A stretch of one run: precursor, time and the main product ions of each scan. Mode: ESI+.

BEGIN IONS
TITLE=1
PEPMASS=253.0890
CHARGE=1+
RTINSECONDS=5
59.0612 999
195.0361 426
116.9682 426
108.9269 243
168.9839 151
132.9627 66
126.9376 33
193.0036 31
END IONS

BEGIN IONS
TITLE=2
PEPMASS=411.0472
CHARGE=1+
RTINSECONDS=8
217.0180 999
59.0611 309
92.0214 196
80.9485 56
75.8852 39
243.8786 37
123.1346 34
110.0576 34
261.7752 34
78.9366 28
END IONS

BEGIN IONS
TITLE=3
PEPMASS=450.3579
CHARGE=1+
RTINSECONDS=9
60.0815 999
59.0612 546
92.0219 220
149.0234 116
150.0276 96
127.1513 60
322.2159 55
225.0058 52
89.9484 49
END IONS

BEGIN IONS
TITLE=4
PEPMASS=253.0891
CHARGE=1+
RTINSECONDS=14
59.0612 999
195.0360 437
116.9682 434
108.9268 255
168.9838 147
132.9631 75
126.9373 37
END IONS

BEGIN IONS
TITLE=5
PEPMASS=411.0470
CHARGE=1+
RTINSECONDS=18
217.0179 999
59.0612 292
92.0221 146
405.8699 48
374.3694 45
END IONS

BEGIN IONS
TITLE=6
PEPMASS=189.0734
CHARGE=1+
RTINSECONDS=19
149.0233 999
189.0737 760
92.0212 219
88.0222 201
106.0654 119
119.0275 103
106.9052 88
90.0178 85
107.0690 56
55.9832 53
65.8872 46
62.9824 43
50.9710 38
END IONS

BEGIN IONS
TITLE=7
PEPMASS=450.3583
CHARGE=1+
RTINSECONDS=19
60.0816 999
59.0613 457
149.0231 136
150.0257 69
434.9770 59
92.9332 52
102.9643 49
END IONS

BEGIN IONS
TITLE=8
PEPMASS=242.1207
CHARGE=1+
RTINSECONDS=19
242.1205 999
106.0655 331
98.9757 115
116.9859 84
158.0126 20
55.0508 14
END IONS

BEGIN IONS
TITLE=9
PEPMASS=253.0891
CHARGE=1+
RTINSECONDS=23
59.0612 999
195.0361 508
116.9682 500
108.9268 310
168.9840 170
132.9627 85
150.9558 42
126.9377 21
193.0027 21
END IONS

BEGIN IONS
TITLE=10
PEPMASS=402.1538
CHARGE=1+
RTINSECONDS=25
374.1469 999
402.1523 212
173.0209 198
70.0532 172
241.0949 127
212.0685 115
83.0609 72
267.0740 60
375.1479 59
216.0637 57
229.0942 51
257.0902 51
200.0688 50
105.0704 45
331.1300 43
172.1007 40
198.0521 39
84.0688 37
END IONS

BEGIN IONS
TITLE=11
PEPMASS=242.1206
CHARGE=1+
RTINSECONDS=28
242.1204 999
106.0655 274
98.9757 111
116.9863 68
158.0123 29
214.0907 26
92.0217 22
196.0799 19
230.8027 18
93.0582 16
73.8840 15
END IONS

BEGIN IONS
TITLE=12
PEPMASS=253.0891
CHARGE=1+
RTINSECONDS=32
59.0612 999
116.9682 427
195.0360 411
108.9268 220
168.9841 155
132.9626 94
126.9372 48
150.9553 21
END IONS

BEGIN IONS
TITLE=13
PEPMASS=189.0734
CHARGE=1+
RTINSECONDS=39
149.0233 999
189.0735 763
88.0220 202
128.1069 86
106.0653 83
89.0254 61
90.0177 56
126.0908 51
119.0278 50
93.0574 49
170.0443 48
97.9853 45
132.0268 39
106.9044 39
END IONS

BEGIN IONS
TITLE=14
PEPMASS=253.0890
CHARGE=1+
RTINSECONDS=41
59.0612 999
195.0360 431
116.9681 413
108.9268 234
168.9836 168
132.9628 82
126.9370 35
END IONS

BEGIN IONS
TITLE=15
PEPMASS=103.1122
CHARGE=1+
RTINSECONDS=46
61.0292 999
74.0971 566
53.0031 343
58.0660 229
60.0452 196
60.0816 146
72.0816 113
62.9298 83
86.0609 77
59.0499 53
67.9901 40
72.0448 39
84.0814 27
75.1004 24
END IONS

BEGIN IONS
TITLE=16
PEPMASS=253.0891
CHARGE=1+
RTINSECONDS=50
59.0612 999
116.9682 478
195.0361 421
108.9268 208
168.9839 147
132.9628 80
126.9371 38
193.0029 30
END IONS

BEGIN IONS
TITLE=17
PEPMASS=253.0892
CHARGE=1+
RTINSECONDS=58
59.0612 999
116.9681 464
195.0360 384
108.9268 240
168.9840 126
132.9629 56
126.9372 31
END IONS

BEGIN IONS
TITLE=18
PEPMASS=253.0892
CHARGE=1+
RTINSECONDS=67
59.0612 999
116.9682 502
195.0362 444
108.9268 268
168.9839 198
132.9629 76
126.9370 42
211.0312 22
150.9561 22
193.0031 21
END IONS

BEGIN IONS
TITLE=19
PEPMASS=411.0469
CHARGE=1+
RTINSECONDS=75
217.0181 999
59.0612 276
92.0232 195
295.1726 40
146.1563 35
80.1125 34
103.9643 31
END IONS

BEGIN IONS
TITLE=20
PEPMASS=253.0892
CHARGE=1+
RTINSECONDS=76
59.0612 999
116.9683 447
195.0362 398
108.9269 233
168.9841 160
132.9628 65
150.9560 39
126.9374 38
193.0038 33
END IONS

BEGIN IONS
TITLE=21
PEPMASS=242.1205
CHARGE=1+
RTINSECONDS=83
242.1203 999
106.0654 322
98.9758 155
116.9860 76
155.8064 21
214.0887 20
140.0016 19
116.0112 18
END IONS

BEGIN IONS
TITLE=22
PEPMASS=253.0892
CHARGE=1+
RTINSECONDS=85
59.0612 999
116.9682 476
195.0361 385
108.9269 268
168.9844 155
132.9634 76
126.9373 48
92.0230 36
150.9553 35
END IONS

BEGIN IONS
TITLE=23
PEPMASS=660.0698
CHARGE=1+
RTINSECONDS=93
315.0670 999
660.0688 461
58.0660 207
616.0792 125
316.0690 109
271.0770 100
488.0441 88
255.0457 80
70.0658 77
572.0901 70
289.0883 67
227.0875 66
229.0664 62
183.0976 56
557.0639 51
285.0461 42
297.0585 40
179.0397 38
END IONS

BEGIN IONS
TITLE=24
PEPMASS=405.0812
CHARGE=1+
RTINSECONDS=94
324.0013 999
361.9570 725
264.9878 599
367.9912 463
346.0099 420
112.8959 371
239.0079 298
302.0194 267
112.0998 252
325.0034 236
289.9365 190
280.0107 145
220.9978 128
207.9905 125
222.9542 76
251.9797 72
236.0213 71
236.9692 69
END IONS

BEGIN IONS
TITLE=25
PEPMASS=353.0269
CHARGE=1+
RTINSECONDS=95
353.0269 999
80.9485 622
90.9772 453
96.9223 163
98.9194 163
96.9578 162
216.9225 161
156.0422 125
158.9640 119
309.0370 112
265.0468 101
226.9513 96
167.9946 90
184.0946 59
186.0050 58
177.0610 52
165.9780 48
239.0678 38
END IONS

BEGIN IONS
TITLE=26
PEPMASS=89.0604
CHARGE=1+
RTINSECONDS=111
72.0451 999
70.0659 740
72.0815 194
89.0603 92
71.0691 35
END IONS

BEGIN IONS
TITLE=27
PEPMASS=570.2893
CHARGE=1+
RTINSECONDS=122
195.0361 999
116.9682 567
156.0767 156
110.0715 90
196.0393 25
152.9890 25
134.9786 24
570.2888 21
156.1381 21
END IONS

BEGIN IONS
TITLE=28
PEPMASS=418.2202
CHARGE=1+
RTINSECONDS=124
119.0858 999
120.0890 690
121.0923 179
135.0804 35
91.0547 31
107.0859 26
136.0838 25
END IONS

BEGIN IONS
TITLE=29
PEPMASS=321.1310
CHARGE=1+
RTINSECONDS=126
321.1310 999
232.0699 987
231.0762 265
230.0726 78
233.0735 54
167.0725 46
258.2713 36
92.0230 33
168.0765 24
END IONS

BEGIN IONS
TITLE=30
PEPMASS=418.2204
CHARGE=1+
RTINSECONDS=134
119.0857 999
120.0891 696
121.0924 187
91.0546 36
END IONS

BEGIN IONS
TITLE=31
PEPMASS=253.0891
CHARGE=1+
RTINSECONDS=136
59.0612 999
116.9682 470
195.0360 408
108.9269 253
168.9838 177
132.9628 89
119.0857 54
147.1168 52
93.0704 46
57.0706 42
207.1384 37
193.0026 24
95.0857 21
END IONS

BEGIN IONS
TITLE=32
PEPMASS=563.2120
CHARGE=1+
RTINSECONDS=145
195.0362 999
116.9683 593
59.0613 145
89.0603 23
134.9788 21
END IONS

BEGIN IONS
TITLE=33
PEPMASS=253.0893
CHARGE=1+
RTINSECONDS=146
59.0612 999
116.9683 453
195.0362 418
108.9270 184
168.9838 151
132.9628 60
147.1163 36
150.9556 32
92.0218 30
END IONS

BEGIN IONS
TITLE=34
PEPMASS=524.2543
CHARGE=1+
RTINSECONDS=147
451.1643 999
331.1304 337
395.1013 241
175.0154 152
387.1935 139
83.0498 121
377.0906 108
165.0311 101
433.1548 95
452.1689 83
117.0104 73
275.0683 50
321.0291 39
57.0708 38
231.0781 37
469.1168 36
147.0201 35
181.0254 30
END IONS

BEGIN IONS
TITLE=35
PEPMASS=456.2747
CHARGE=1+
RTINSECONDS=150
59.0612 999
119.0858 302
60.0816 244
456.2734 45
161.1324 39
135.0806 30
397.1997 29
92.0229 23
END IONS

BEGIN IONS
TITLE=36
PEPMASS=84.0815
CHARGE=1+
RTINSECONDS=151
84.0815 999
53.0031 914
55.0551 665
59.0497 67
54.0108 61
67.9898 50
80.0347 43
END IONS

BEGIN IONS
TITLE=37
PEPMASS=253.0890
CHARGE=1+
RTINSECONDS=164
59.0612 999
195.0361 494
116.9682 412
108.9269 211
168.9839 130
132.9628 59
126.9371 34
END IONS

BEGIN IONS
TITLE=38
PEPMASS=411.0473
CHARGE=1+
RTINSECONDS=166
217.0181 999
85.0289 260
59.0612 143
60.0815 80
277.0875 25
69.0707 24
81.0707 22
END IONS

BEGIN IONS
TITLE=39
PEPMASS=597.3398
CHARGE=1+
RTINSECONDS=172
597.3398 999
184.0733 108
195.0356 50
92.0194 22
176.9400 18
274.7666 17
116.9678 16
408.3231 16
110.9727 15
52.0288 12
END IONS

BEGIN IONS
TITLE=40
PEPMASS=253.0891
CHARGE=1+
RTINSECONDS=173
59.0612 999
195.0363 432
116.9683 419
108.9269 167
168.9840 99
132.9629 46
150.9560 30
END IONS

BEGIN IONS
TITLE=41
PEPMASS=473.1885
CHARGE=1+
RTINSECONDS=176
195.0361 999
116.9682 745
119.0857 324
59.0612 167
120.0892 66
89.0602 31
196.0390 27
85.0290 26
END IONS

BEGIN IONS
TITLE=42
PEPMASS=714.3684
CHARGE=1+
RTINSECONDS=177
184.0733 999
520.3400 265
86.0970 133
125.0000 69
104.1075 29
521.3423 29
60.0815 27
END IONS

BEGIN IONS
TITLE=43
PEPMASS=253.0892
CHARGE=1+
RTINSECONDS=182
59.0612 999
195.0363 438
116.9682 436
108.9269 195
168.9836 104
132.9632 49
92.0215 31
END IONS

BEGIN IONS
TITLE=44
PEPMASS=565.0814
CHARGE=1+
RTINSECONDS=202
195.0361 999
371.0543 777
116.9682 644
89.0602 127
329.0077 97
133.0856 66
310.9974 64
268.9504 63
547.3325 52
159.0147 38
184.8561 36
118.9838 32
372.0569 32
177.1122 29
END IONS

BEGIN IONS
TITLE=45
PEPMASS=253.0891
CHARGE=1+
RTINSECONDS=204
59.0612 999
195.0362 451
116.9682 435
108.9269 170
168.9842 110
132.9632 80
126.9371 44
92.0193 22
END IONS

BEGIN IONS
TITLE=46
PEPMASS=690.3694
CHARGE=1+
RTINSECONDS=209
184.0733 999
496.3400 277
86.0970 119
124.9999 55
60.0816 25
497.3434 21
END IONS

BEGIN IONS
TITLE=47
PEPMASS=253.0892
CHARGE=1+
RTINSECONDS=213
59.0612 999
195.0362 481
116.9683 373
108.9269 174
168.9840 113
132.9627 49
126.9374 40
150.9555 27
END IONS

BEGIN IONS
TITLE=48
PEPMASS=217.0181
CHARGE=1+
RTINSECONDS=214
217.0183 999
92.0195 109
130.0327 88
98.0970 87
156.1382 72
155.0700 70
86.0969 66
128.1070 55
116.9681 48
58.0659 43
75.1009 40
173.0812 39
134.0612 36
END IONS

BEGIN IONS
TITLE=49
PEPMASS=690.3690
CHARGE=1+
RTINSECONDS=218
184.0733 999
496.3400 251
86.0970 121
124.9999 57
104.1074 37
497.3439 29
60.0816 23
END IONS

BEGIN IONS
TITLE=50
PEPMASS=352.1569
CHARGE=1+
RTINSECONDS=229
324.1507 999
281.1331 228
123.0244 160
352.1558 159
191.0980 150
150.0714 141
105.0704 116
179.0978 113
212.0878 102
253.1134 97
162.0713 86
325.1537 53
266.1080 53
109.0452 50
138.0715 48
83.0612 43
118.0655 41
148.0556 38
END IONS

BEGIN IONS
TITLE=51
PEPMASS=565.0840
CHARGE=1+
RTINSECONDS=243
195.0362 999
371.0542 779
116.9683 565
89.0602 206
133.0858 111
329.0071 104
547.3295 90
268.9500 62
177.1125 56
310.9973 55
159.0144 29
92.0208 27
196.0391 25
372.0543 22
353.0450 21
END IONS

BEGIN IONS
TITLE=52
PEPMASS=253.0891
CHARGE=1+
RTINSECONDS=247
59.0612 999
116.9682 532
195.0362 428
108.9269 405
168.9840 237
132.9633 131
126.9372 85
81.0706 73
150.9559 38
92.0209 37
95.0858 37
193.0029 36
69.0705 25
211.0309 25
119.0849 24
109.1016 22
98.9848 22
END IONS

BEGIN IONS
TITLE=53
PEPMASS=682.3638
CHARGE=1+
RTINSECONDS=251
682.3628 999
637.3052 826
581.2430 682
337.0237 483
525.1807 328
393.0856 195
83.0497 179
147.1167 154
57.0708 153
638.3085 105
92.0220 100
469.1195 84
582.2448 76
239.0463 35
227.0467 32
91.0547 26
163.0158 22
337.0633 22
END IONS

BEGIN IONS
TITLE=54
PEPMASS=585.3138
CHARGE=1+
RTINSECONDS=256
195.0362 999
116.9682 667
104.1074 106
196.0399 49
89.0604 26
73.0291 24
END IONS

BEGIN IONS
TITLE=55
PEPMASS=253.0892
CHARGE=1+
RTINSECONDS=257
59.0612 999
116.9683 514
195.0363 458
108.9269 260
168.9839 170
132.9632 74
126.9376 54
81.0706 29
END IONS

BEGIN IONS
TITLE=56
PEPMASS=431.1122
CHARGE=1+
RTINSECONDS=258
116.9682 999
195.0361 814
237.0829 797
134.9789 124
92.0238 89
69.0707 26
152.9902 23
109.1013 22
81.0707 22
409.3029 21
END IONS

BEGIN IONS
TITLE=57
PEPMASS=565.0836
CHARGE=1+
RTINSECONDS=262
195.0362 999
371.0544 694
116.9683 548
329.0076 86
89.0603 83
268.9496 70
310.9973 63
133.0862 43
118.9840 38
353.0445 32
159.0146 30
134.9786 28
372.0577 28
196.0396 26
184.8562 25
192.8970 23
295.0016 21
END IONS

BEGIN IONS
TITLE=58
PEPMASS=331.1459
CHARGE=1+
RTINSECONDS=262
235.1479 999
220.1245 918
331.1457 521
98.9848 153
237.1647 65
223.1489 60
236.1188 57
251.1434 51
92.0204 44
147.0815 44
229.2286 32
259.8938 31
77.0586 26
END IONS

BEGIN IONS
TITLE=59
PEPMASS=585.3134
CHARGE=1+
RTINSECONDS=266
195.0362 999
116.9683 733
219.1744 109
220.1781 97
73.0291 62
89.0601 49
104.1073 41
134.9788 21
152.9890 21
196.0394 21
END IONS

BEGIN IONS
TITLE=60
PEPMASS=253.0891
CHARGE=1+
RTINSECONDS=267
59.0612 999
116.9683 432
195.0361 371
108.9270 229
168.9841 154
132.9629 56
126.9373 31
150.9559 27
END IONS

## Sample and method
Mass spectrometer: Q-Exactive MS
Study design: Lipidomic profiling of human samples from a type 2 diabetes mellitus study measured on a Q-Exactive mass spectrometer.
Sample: run type: pooled QC
Project: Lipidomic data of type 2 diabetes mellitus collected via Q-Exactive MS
